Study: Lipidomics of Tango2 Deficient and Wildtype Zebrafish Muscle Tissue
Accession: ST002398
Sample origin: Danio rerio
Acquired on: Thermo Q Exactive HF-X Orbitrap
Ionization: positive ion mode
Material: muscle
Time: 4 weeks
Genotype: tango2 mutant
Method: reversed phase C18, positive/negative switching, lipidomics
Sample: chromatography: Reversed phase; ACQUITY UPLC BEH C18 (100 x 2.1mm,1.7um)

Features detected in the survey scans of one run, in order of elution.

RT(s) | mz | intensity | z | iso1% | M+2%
685 | 807.6320 | 6.9e6 | 1 | 69 | -
685 | 679.4329 | 6.3e6 | 1 | 54 | -
685 | 218.8762 | 5.2e6 | - | - | -
685 | 1628.2616 | 4.3e6 | 1 | 99 | 46
685 | 511.2428 | 4.2e6 | - | - | -
685 | 504.3452 | 3.2e6 | - | - | -
685 | 623.3690 | 3.1e6 | - | - | -
685 | 780.6377 | 3.1e6 | - | - | -
685 | 997.5333 | 3.0e6 | 1 | 80 | -
685 | 1652.4471 | 2.7e6 | - | - | -
685 | 1133.4782 | 2.6e6 | - | - | -
685 | 805.6563 | 2.5e6 | - | - | -
686 | 660.5561 | 1.4e7 | 1 | 49 | -
686 | 643.5294 | 1.1e7 | 1 | 51 | -
686 | 1547.2557 | 8.7e6 | 1 | 82 | -
686 | 902.6669 | 5.9e6 | - | - | -
686 | 699.5956 | 5.0e6 | - | - | -
686 | 804.5927 | 4.3e6 | - | - | -
686 | 1430.3896 | 2.0e6 | - | - | -
688 | 609.5937 | 1.3e7 | 1 | 40 | -
688 | 665.5115 | 1.2e7 | 1 | 42 | -
688 | 773.6592 | 9.7e6 | - | - | -
688 | 625.5172 | 8.0e6 | - | - | -
688 | 1014.6960 | 6.5e6 | - | - | -
688 | 647.5002 | 5.6e6 | - | - | -
688 | 642.5470 | 5.2e6 | - | - | -
688 | 799.6427 | 3.9e6 | - | - | -
688 | 1567.1882 | 2.8e6 | 1 | 56 | -
689 | 781.6207 | 1.9e7 | 1 | 40 | -
689 | 765.6467 | 1.0e7 | 1 | 42 | -
689 | 836.5786 | 9.3e6 | - | - | -
689 | 833.6516 | 8.8e6 | - | - | -
689 | 667.5669 | 8.2e6 | 1 | 49 | -
689 | 771.5541 | 6.1e6 | - | - | -
689 | 741.6270 | 3.6e6 | 1 | 60 | -
689 | 574.5561 | 3.4e6 | - | - | -
689 | 1594.1798 | 2.7e6 | - | - | -
689 | 333.2789 | 2.3e6 | - | - | -
689 | 236.2374 | 2.0e6 | - | - | -
689 | 753.6137 | 1.7e6 | - | - | -
689 | 335.1312 | 1.3e6 | - | - | -
690 | 588.5330 | 2.2e7 | 1 | 36 | -
690 | 264.2688 | 1.7e7 | 1 | 18 | -
690 | 754.6199 | 1.4e7 | 1 | 54 | -
690 | 530.5303 | 8.0e6 | 1 | 34 | -
690 | 922.7721 | 6.8e6 | 1 | 56 | -
690 | 566.5503 | 6.7e6 | 1 | 47 | -
690 | 387.2903 | 6.3e6 | - | - | -
690 | 1052.7664 | 5.1e6 | 1 | 71 | -
690 | 392.2924 | 4.6e6 | - | - | -
690 | 592.5661 | 4.0e6 | - | - | -
690 | 600.5729 | 3.2e6 | - | - | -
690 | 604.5035 | 2.7e6 | - | - | -
690 | 363.2895 | 2.5e6 | - | - | -
690 | 715.6966 | 2.5e6 | - | - | -
690 | 294.3156 | 2.1e6 | - | - | -
690 | 1261.0271 | 1.5e6 | - | - | -
690 | 407.3161 | 1.3e6 | - | - | -
692 | 866.6636 | 2.1e7 | 1 | 63 | 19
692 | 667.5276 | 7.3e6 | 1 | 45 | -
692 | 645.5453 | 6.4e6 | 1 | 47 | -
692 | 662.5720 | 5.4e6 | 1 | 51 | -
692 | 624.5921 | 4.5e6 | 1 | 49 | -
692 | 367.3212 | 2.9e6 | - | - | -
692 | 429.0893 | 1.8e6 | - | - | -
692 | 888.6477 | 1.4e6 | - | - | -
693 | 335.2581 | 1.9e7 | - | - | -
693 | 1024.7347 | 1.8e7 | 1 | 52 | 22
693 | 1056.6836 | 1.1e7 | 1 | 60 | 32
693 | 657.4859 | 8.7e6 | 1 | 39 | -
693 | 642.6038 | 6.7e6 | 1 | 45 | -
693 | 653.5124 | 3.4e6 | - | - | -
693 | 631.5288 | 2.4e6 | - | - | -
693 | 648.5564 | 2.3e6 | - | - | -
693 | 637.6232 | 1.9e6 | - | - | -
693 | 1807.3381 | 1.8e6 | - | - | -
693 | 1388.0738 | 1.3e6 | - | - | -
693 | 1133.9800 | 1.2e6 | - | - | -
695 | 569.5414 | 2.1e7 | - | - | -
695 | 772.5863 | 1.6e7 | 1 | 54 | -
695 | 890.6644 | 1.6e7 | 1 | 57 | -
695 | 631.5666 | 1.5e7 | 1 | 46 | 15
695 | 627.5378 | 1.3e7 | 1 | 49 | -
695 | 609.5343 | 1.2e7 | - | - | -
695 | 579.5352 | 1.0e7 | 1 | 40 | -
695 | 345.3270 | 9.5e6 | - | - | -
695 | 1198.0930 | 9.3e6 | 1 | 78 | 37
695 | 848.6535 | 7.9e6 | 1 | 62 | -
695 | 649.5155 | 7.0e6 | 1 | 38 | -
695 | 588.5555 | 6.9e6 | 1 | 46 | -
695 | 1182.1177 | 6.2e6 | - | - | -
695 | 537.4885 | 5.2e6 | 1 | 36 | -
695 | 604.5786 | 5.2e6 | - | - | -
695 | 327.2895 | 5.1e6 | - | - | -
695 | 939.8487 | 3.7e6 | 1 | 71 | -
695 | 758.2217 | 3.0e6 | - | - | -
695 | 759.2246 | 2.6e6 | - | - | -
695 | 577.4808 | 1.8e6 | - | - | -
695 | 363.3303 | 1.7e6 | - | - | -
695 | 757.7046 | 1.6e6 | - | - | -
695 | 705.5285 | 1.3e6 | - | - | -
695 | 716.7006 | 1.2e6 | - | - | -
696 | 768.5523 | 1.9e7 | 1 | 41 | -
696 | 780.5889 | 1.7e7 | 1 | 47 | -
696 | 720.5538 | 1.1e7 | 1 | 44 | -
696 | 1492.1333 | 1.0e7 | 1 | 92 | 50
696 | 589.5186 | 9.7e6 | 1 | 37 | -
696 | 769.5875 | 9.2e6 | - | - | -
696 | 639.5717 | 8.2e6 | 1 | 51 | -
696 | 563.5041 | 7.3e6 | 1 | 38 | -
696 | 752.5796 | 7.2e6 | 1 | 35 | 53
696 | 629.5124 | 7.1e6 | 1 | 52 | -
696 | 603.4973 | 4.8e6 | - | - | -
696 | 771.5852 | 3.9e6 | - | - | -
696 | 837.6875 | 3.8e6 | - | - | -
696 | 624.5571 | 3.8e6 | - | - | -
696 | 764.6422 | 3.6e6 | - | - | -
696 | 593.5663 | 3.2e6 | - | - | -
696 | 714.5895 | 3.2e6 | 1 | 39 | -
696 | 308.2949 | 3.0e6 | - | - | -
696 | 759.5756 | 2.9e6 | - | - | -
696 | 325.2740 | 2.6e6 | - | - | -
696 | 598.5414 | 2.1e6 | - | - | -
696 | 633.5439 | 1.7e6 | - | - | -
696 | 1514.1162 | 1.6e6 | - | - | -
696 | 685.6848 | 1.4e6 | - | - | -
696 | 820.6286 | 1.3e6 | - | - | -
696 | 648.6509 | 1.1e6 | - | - | -
697 | 719.5440 | 5.2e6 | - | - | -
697 | 870.6581 | 3.1e6 | 1 | 71 | -
697 | 695.5613 | 2.5e6 | - | - | -
697 | 441.3215 | 1.9e6 | - | - | -
699 | 362.3268 | 6.1e6 | - | - | -
699 | 893.6836 | 3.2e6 | - | - | -
699 | 548.5050 | 2.5e6 | - | - | -
699 | 293.2266 | 2.4e6 | - | - | -
699 | 786.6486 | 2.3e6 | - | - | -
699 | 728.6053 | 1.4e6 | - | - | -
700 | 707.5023 | 1.7e7 | 1 | 50 | 17
700 | 385.2742 | 1.5e7 | 1 | 27 | -
700 | 675.5548 | 1.3e7 | 1 | 48 | -
700 | 830.6510 | 5.5e6 | 1 | 43 | -
700 | 311.2372 | 5.2e6 | - | - | -
700 | 738.6247 | 4.5e6 | 1 | 50 | -
700 | 790.6586 | 3.5e6 | 1 | 74 | -
700 | 576.5725 | 1.9e6 | - | - | -
700 | 1387.0707 | 1.9e6 | - | - | -
700 | 454.3301 | 1.3e6 | - | - | -
700 | 739.7358 | 1.1e6 | - | - | -
700 | 475.4156 | 1.0e6 | - | - | -
701 | 804.5924 | 6.6e6 | 1 | 46 | -
701 | 787.6719 | 4.6e6 | - | - | -
701 | 546.8813 | 1.4e6 | - | - | -
701 | 639.5361 | 1.4e6 | - | - | -
701 | 491.3740 | 1.3e6 | - | - | -
701 | 721.5975 | 1.2e6 | - | - | -
701 | 743.6833 | 1.1e6 | - | - | -
701 | 738.7346 | 1.1e6 | - | - | -
703 | 831.6966 | 1.3e7 | 1 | 55 | -
703 | 587.5498 | 1.3e7 | - | - | -
703 | 309.3268 | 8.1e6 | 1 | 20 | -
703 | 716.5603 | 7.5e6 | 1 | 48 | -
703 | 281.2956 | 7.1e6 | - | - | -
703 | 361.2742 | 5.7e6 | - | - | -
703 | 645.5460 | 5.7e6 | - | - | -
703 | 808.6311 | 5.6e6 | 1 | 50 | -
703 | 768.6369 | 4.9e6 | 1 | 54 | -
703 | 571.5763 | 4.4e6 | 1 | 43 | -
703 | 756.6365 | 3.8e6 | 1 | 60 | -
703 | 796.6362 | 2.5e6 | - | - | -
703 | 836.6572 | 2.0e6 | - | - | -
703 | 666.6883 | 2.0e6 | - | - | -
703 | 327.3374 | 2.0e6 | - | - | -
703 | 379.2851 | 1.8e6 | - | - | -
703 | 780.6651 | 1.7e6 | - | - | -
703 | 299.3061 | 1.4e6 | - | - | -
703 | 615.5345 | 1.3e6 | - | - | -
704 | 761.6543 | 1.7e7 | 1 | 46 | 11
704 | 772.6234 | 1.5e7 | - | - | -
704 | 824.6148 | 6.9e6 | 1 | 54 | -
704 | 568.5666 | 3.2e6 | - | - | -
704 | 483.3689 | 3.0e6 | - | - | -
704 | 550.5571 | 2.4e6 | - | - | -
704 | 887.5689 | 2.0e6 | - | - | -
704 | 283.2637 | 1.8e6 | - | - | -
704 | 840.5730 | 1.3e6 | - | - | -
704 | 793.6604 | 1.1e6 | - | - | -
704 | 745.6229 | 1.0e6 | - | - | -
705 | 994.7276 | 1.3e7 | 1 | 71 | 24
705 | 813.6872 | 7.2e6 | 1 | 48 | -
705 | 1006.7274 | 3.8e6 | 1 | 57 | -
705 | 311.2950 | 1.1e6 | - | - | -
707 | 805.6817 | 1.1e7 | 1 | 53 | -
707 | 612.5938 | 3.3e6 | - | - | -
707 | 1020.3390 | 3.1e6 | 1 | 90 | -
707 | 889.7192 | 2.0e6 | - | - | -
707 | 594.5843 | 1.8e6 | - | - | -
707 | 699.7022 | 1.7e6 | 1 | 60 | -
707 | 679.5280 | 1.4e6 | - | - | -
708 | 682.6356 | 3.1e6 | - | - | -
